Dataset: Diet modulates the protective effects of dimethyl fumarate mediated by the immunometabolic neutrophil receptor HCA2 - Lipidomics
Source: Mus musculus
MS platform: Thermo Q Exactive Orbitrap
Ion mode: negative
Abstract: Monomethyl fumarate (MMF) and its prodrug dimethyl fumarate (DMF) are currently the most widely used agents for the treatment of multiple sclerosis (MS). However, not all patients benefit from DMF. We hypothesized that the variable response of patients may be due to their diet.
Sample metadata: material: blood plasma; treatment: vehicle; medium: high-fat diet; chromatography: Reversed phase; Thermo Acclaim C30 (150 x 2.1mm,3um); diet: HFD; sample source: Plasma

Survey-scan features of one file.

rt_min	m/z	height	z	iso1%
8.35	1122.5121	2.7e5	-	-
8.35	1571.1065	2.7e5	1	85
8.35	882.5471	1.6e5	-	-
8.39	840.5329	6.4e5	1	60
8.39	1632.1181	6.2e5	1	111
8.39	1529.1256	5.5e5	1	90
8.39	1606.1039	5.4e5	1	106
8.39	1504.1122	5.3e5	-	-
8.39	1792.0886	4.5e5	1	112
8.39	770.5107	3.3e5	-	-
8.39	602.4831	3.0e5	-	-
8.39	810.5667	2.9e5	1	54
8.39	1594.1021	2.7e5	1	94
8.39	1620.1166	2.7e5	-	-
8.39	867.5498	2.4e5	-	-
8.39	2411.6576	1.9e5	-	-
8.39	1825.0688	1.1e5	-	-
8.46	2426.6654	7.8e5	-	-
8.46	2323.6738	6.7e5	1	163
8.46	688.4932	6.6e5	-	-
8.46	791.5909	6.5e5	1	36
8.46	1586.1055	5.0e5	1	114
8.46	2530.6578	4.7e5	1	96
8.46	2494.6520	3.9e5	1	184
8.46	2362.6932	3.7e5	-	-
8.46	737.5380	3.6e5	-	-
8.46	2564.6356	2.4e5	-	-
8.46	932.5640	2.3e5	-	-
8.46	2562.6336	2.2e5	-	-
8.46	2599.6398	2.0e5	-	-
8.46	1544.0918	1.9e5	-	-
8.46	2437.6575	1.8e5	-	-
8.46	1860.0807	1.7e5	-	-
8.46	2377.6620	1.7e5	-	-
8.46	764.5563	1.7e5	-	-
8.46	780.5186	1.4e5	-	-
8.52	2385.6901	5.4e5	-	-
8.52	1750.1220	5.4e5	1	87
8.52	558.4606	4.3e5	-	-
8.52	1647.1313	4.1e5	1	115
8.52	820.5715	4.0e5	1	49
8.52	1757.0858	3.7e5	1	103
8.52	2522.6551	1.9e5	-	-
8.52	806.5326	1.4e5	-	-
8.52	880.5837	1.2e5	-	-
8.52	893.5669	8.9e4	-	-
8.59	903.5962	7.9e5	-	-
8.59	1486.2083	7.4e5	-	-
8.59	1054.5236	5.3e5	1	54
8.59	1715.1159	2.8e5	1	79
8.59	890.5928	2.7e5	-	-
8.65	1012.5512	5.8e5	1	59
8.65	771.5198	4.0e5	-	-
8.65	886.5529	3.9e5	-	-
8.69	838.5589	6.6e5	-	-
8.69	775.5265	2.7e5	-	-
8.74	1529.1299	6.1e5	1	84
8.74	2414.6904	4.1e5	-	-
8.74	1627.1056	3.7e5	-	-
8.74	1597.1132	2.3e5	-	-
8.81	1632.1143	6.3e5	1	135
8.81	303.2324	5.6e5	-	-
8.81	904.6010	2.4e5	-	-
8.87	746.5136	6.2e5	-	-
8.87	843.5473	6.1e5	-	-
9.04	279.2326	8.1e5	-	-
9.04	2331.6819	5.1e5	1	126
9.04	263.3051	1.9e5	-	-
9.09	1604.1394	7.5e5	1	78
9.09	1507.1424	4.0e5	-	-
9.09	884.5650	4.0e5	-	-
9.09	845.5692	3.5e5	-	-
9.14	1551.0981	4.3e5	-	-
9.14	697.4826	2.5e5	-	-
9.14	260.4148	1.9e5	-	-
9.18	819.5490	7.6e5	-	-
9.18	810.5276	6.3e5	-	-
9.18	343.9944	5.8e5	-	-
9.18	674.5139	5.4e5	-	-
9.18	260.5267	3.4e5	-	-
9.18	1600.1497	3.2e5	1	116
9.18	2454.6533	2.4e5	-	-
9.24	2411.6707	6.6e5	1	158
9.24	1496.0691	5.5e5	-	-
9.24	806.4955	5.3e5	-	-
9.24	769.5020	3.9e5	-	-
9.24	2420.7181	3.0e5	-	-
9.24	293.1756	2.9e5	-	-
9.31	600.5208	8.1e5	1	39
9.31	828.6422	6.9e5	-	-
9.31	807.5370	6.3e5	-	-
9.31	2463.7010	5.1e5	1	107
9.31	818.5431	4.8e5	-	-
9.31	1603.1277	2.2e5	-	-
9.31	2487.6930	1.6e5	-	-
9.31	1668.1352	1.2e5	-	-
9.37	1748.1272	5.9e5	-	-
9.37	904.6089	5.3e5	-	-
9.37	361.1630	4.5e5	-	-
9.37	894.5494	3.3e5	-	-
9.37	877.5782	3.1e5	-	-
9.37	2531.6843	2.5e5	1	94
9.42	1006.5243	3.6e5	-	-
9.42	701.5592	3.5e5	-	-
9.42	834.5238	2.3e5	-	-
9.42	1598.1368	1.8e5	-	-
9.49	988.5521	5.7e5	1	47
9.49	1704.1420	5.5e5	1	90
9.49	1623.1516	5.4e5	1	104
9.49	1679.1299	4.9e5	-	-
9.49	934.5836	4.9e5	-	-
9.49	1648.1547	3.4e5	-	-
9.53	1729.1459	6.6e5	1	82
9.53	896.6004	6.4e5	-	-
9.53	852.5085	6.0e5	-	-
9.53	798.5311	4.0e5	-	-
9.53	842.5464	3.3e5	1	68
9.53	2469.7235	2.3e5	1	150
9.53	2544.6744	2.2e5	1	136
9.53	1798.1390	1.8e5	-	-
9.53	776.5603	1.7e5	-	-
9.59	2546.6764	7.7e5	1	88
9.59	2555.6706	6.8e5	1	140
9.59	2421.7212	6.6e5	1	91
9.59	2601.6453	6.5e5	1	191
9.59	911.5630	6.1e5	-	-
9.59	2513.7032	4.6e5	1	167
9.59	2568.6689	4.4e5	1	107
9.59	2660.6497	3.5e5	-	-
9.59	2553.6645	3.4e5	-	-
9.59	1667.1096	3.1e5	-	-
9.59	967.5523	3.0e5	-	-
9.59	2450.6917	2.9e5	1	169
9.59	2485.7012	2.6e5	-	-
9.59	730.5403	2.5e5	-	-
9.59	1711.0988	2.2e5	1	115
9.59	2519.6716	2.1e5	-	-
9.59	2591.6575	2.0e5	1	117
9.59	2489.7041	1.8e5	1	154
9.59	2467.7100	1.7e5	-	-
9.66	1737.1132	5.7e5	1	88
9.66	2578.6554	3.8e5	-	-
9.66	2682.6312	2.6e5	-	-
9.66	2670.6365	2.4e5	1	87
9.66	2461.6895	2.4e5	-	-
9.66	2658.6498	2.2e5	-	-
9.66	2631.6590	2.2e5	-	-
9.72	1686.1658	7.1e5	1	127
9.72	814.5003	4.7e5	-	-
9.72	1862.0721	4.6e5	1	91
9.72	1787.1291	4.3e5	1	128
9.72	1829.0991	3.7e5	1	100
9.72	808.5118	3.4e5	-	-
9.72	1632.2023	3.3e5	-	-
9.72	2628.6646	2.7e5	-	-
9.72	2471.7252	2.5e5	1	102
9.72	2614.6638	2.1e5	-	-
9.72	1805.1052	1.7e5	1	120
9.72	2621.6657	1.5e5	1	93
9.78	899.5655	4.8e5	-	-
9.78	1089.5145	2.6e5	-	-
9.78	2589.6659	1.5e5	-	-
9.78	560.4769	1.4e5	-	-
9.83	1748.1031	7.3e5	1	114
9.83	1646.1315	5.1e5	1	55
9.83	1770.0876	3.7e5	1	95
9.83	1739.1184	3.3e5	1	54
9.83	1751.1228	3.1e5	-	-
9.83	1615.1600	2.9e5	-	-
9.83	2533.6830	2.1e5	-	-
9.83	783.5373	1.7e5	-	-
9.83	1832.1191	1.7e5	1	65
9.83	2520.6681	1.6e5	1	118
9.83	1838.0702	1.5e5	1	135
9.83	2634.6494	1.4e5	-	-
9.83	2638.6665	1.4e5	-	-
9.83	1056.5406	1.3e5	-	-
9.83	2647.6404	1.3e5	-	-
9.83	2650.6663	1.2e5	-	-
9.83	1082.5570	1.2e5	-	-
9.83	1899.1014	1.1e5	-	-
9.83	2508.6762	1.0e5	-	-
9.83	884.6031	9.8e4	-	-
9.87	1724.1071	7.4e5	1	151
9.87	1657.1314	6.9e5	1	101
9.87	976.5517	4.8e5	1	57
9.87	1713.1076	2.7e5	1	91
9.87	1793.1026	2.1e5	-	-
9.87	965.5539	2.0e5	-	-
9.87	946.5358	1.6e5	-	-
9.87	1817.0980	1.5e5	-	-
9.87	2640.6604	1.3e5	-	-
9.87	877.6471	1.1e5	-	-
9.92	1065.5132	6.5e5	1	48
9.92	987.6046	3.5e5	1	62
9.92	1044.5391	2.4e5	-	-
9.92	1133.5012	2.1e5	-	-
9.92	1055.5930	1.8e5	-	-
9.92	1496.8831	1.4e5	-	-
9.92	935.5859	1.2e5	-	-
